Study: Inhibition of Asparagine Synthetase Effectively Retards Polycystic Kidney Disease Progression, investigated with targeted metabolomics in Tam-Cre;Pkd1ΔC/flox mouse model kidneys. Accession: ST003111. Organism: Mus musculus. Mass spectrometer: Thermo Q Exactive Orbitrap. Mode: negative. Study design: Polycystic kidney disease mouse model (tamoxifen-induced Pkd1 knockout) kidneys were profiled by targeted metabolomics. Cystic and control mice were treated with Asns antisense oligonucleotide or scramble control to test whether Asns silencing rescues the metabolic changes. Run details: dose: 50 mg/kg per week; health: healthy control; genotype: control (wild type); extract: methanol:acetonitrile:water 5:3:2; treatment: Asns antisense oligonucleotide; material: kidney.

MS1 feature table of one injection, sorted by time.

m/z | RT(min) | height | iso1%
818.588 | 3.15 | 1.7e5 | -
378.294 | 3.15 | 9.7e4 | -
536.406 | 3.15 | 9.6e4 | -
421.148 | 3.15 | 7.1e4 | -
864.576 | 3.16 | 2.8e5 | -
579.357 | 3.16 | 1.7e5 | -
594.376 | 3.16 | 1.6e5 | -
171.139 | 3.16 | 9.1e4 | -
403.306 | 3.16 | 8.2e4 | -
393.278 | 3.16 | 8.1e4 | -
106.041 | 3.18 | 5.1e5 | -
637.560 | 3.18 | 1.9e5 | 50
441.250 | 3.18 | 1.1e5 | -
417.205 | 3.18 | 8.7e4 | -
178.067 | 3.18 | 8.0e4 | -
115.921 | 3.18 | 7.6e4 | -
83.025 | 3.19 | 6.4e5 | -
534.354 | 3.19 | 9.6e4 | -
459.351 | 3.19 | 8.4e4 | -
153.869 | 3.19 | 8.0e4 | -
353.200 | 3.19 | 7.5e4 | -
701.594 | 3.19 | 1.8e5 | -
851.563 | 3.19 | 9.8e4 | -
866.584 | 3.19 | 8.0e4 | -
118.918 | 3.19 | 7.9e4 | -
614.563 | 3.19 | 7.8e4 | -
535.403 | 3.20 | 2.1e5 | -
161.046 | 3.20 | 1.1e5 | -
513.365 | 3.20 | 1.1e5 | -
213.150 | 3.20 | 8.3e4 | -
187.061 | 3.21 | 1.8e5 | -
157.051 | 3.22 | 1.5e5 | -
366.217 | 3.22 | 1.1e5 | -
450.297 | 3.22 | 9.9e4 | -
261.985 | 3.22 | 7.1e4 | -
313.079 | 3.22 | 1.3e5 | -
97.328 | 3.22 | 1.1e5 | -
271.228 | 3.22 | 7.6e4 | -
914.584 | 3.22 | 7.4e4 | -
121.030 | 3.23 | 1.2e5 | -
355.285 | 3.23 | 1.1e5 | -
99.926 | 3.23 | 4.6e5 | -
97.066 | 3.23 | 1.1e5 | -
389.284 | 3.23 | 7.8e4 | -
365.237 | 3.24 | 1.3e5 | -
136.863 | 3.24 | 1.1e5 | -
743.641 | 3.24 | 9.8e4 | -
599.544 | 3.24 | 4.9e5 | 57
429.213 | 3.24 | 3.9e5 | 23
117.932 | 3.24 | 2.1e5 | -
218.852 | 3.24 | 1.8e5 | -
117.926 | 3.24 | 1.3e5 | -
431.356 | 3.24 | 1.2e5 | -
869.610 | 3.24 | 1.2e5 | -
389.331 | 3.24 | 1.2e5 | -
653.459 | 3.24 | 1.1e5 | 49
136.893 | 3.24 | 1.1e5 | -
687.578 | 3.24 | 8.8e4 | -
229.072 | 3.24 | 8.6e4 | -
452.278 | 3.24 | 8.0e4 | -
297.244 | 3.24 | 7.3e4 | -
669.459 | 3.24 | 9.5e4 | -
146.912 | 3.25 | 7.9e4 | -
913.581 | 3.26 | 1.3e5 | -
433.333 | 3.26 | 1.2e5 | -
118.933 | 3.27 | 9.8e5 | -
500.720 | 3.27 | 9.4e4 | -
126.936 | 3.27 | 7.9e4 | -
136.965 | 3.27 | 7.5e4 | -
80.917 | 3.27 | 5.9e5 | -
99.926 | 3.27 | 5.3e5 | -
158.944 | 3.27 | 7.6e4 | -
403.306 | 3.28 | 2.1e5 | -
106.041 | 3.29 | 6.8e5 | -
83.025 | 3.29 | 6.0e5 | -
393.278 | 3.29 | 4.9e5 | 21
417.322 | 3.29 | 8.0e5 | 22
158.935 | 3.29 | 7.8e4 | -
584.260 | 3.31 | 1.5e5 | -
389.331 | 3.32 | 9.3e4 | -
369.267 | 3.32 | 7.4e4 | -
389.282 | 3.32 | 7.3e4 | -
599.544 | 3.33 | 6.2e5 | 36
583.256 | 3.33 | 3.7e5 | -
575.453 | 3.33 | 1.1e5 | -
99.926 | 3.33 | 5.4e5 | -
365.236 | 3.33 | 1.2e5 | -
431.356 | 3.33 | 1.2e5 | -
743.641 | 3.33 | 1.0e5 | -
487.206 | 3.33 | 7.6e4 | -
201.958 | 3.34 | 3.6e5 | -
355.285 | 3.34 | 1.1e5 | -
99.020 | 3.34 | 7.6e4 | -
333.280 | 3.36 | 1.0e5 | -
538.378 | 3.36 | 8.1e4 | -
97.328 | 3.36 | 7.8e4 | -
207.106 | 3.36 | 1.4e5 | -
352.206 | 3.36 | 8.4e4 | -
157.087 | 3.37 | 7.8e4 | -
221.082 | 3.37 | 7.1e4 | -
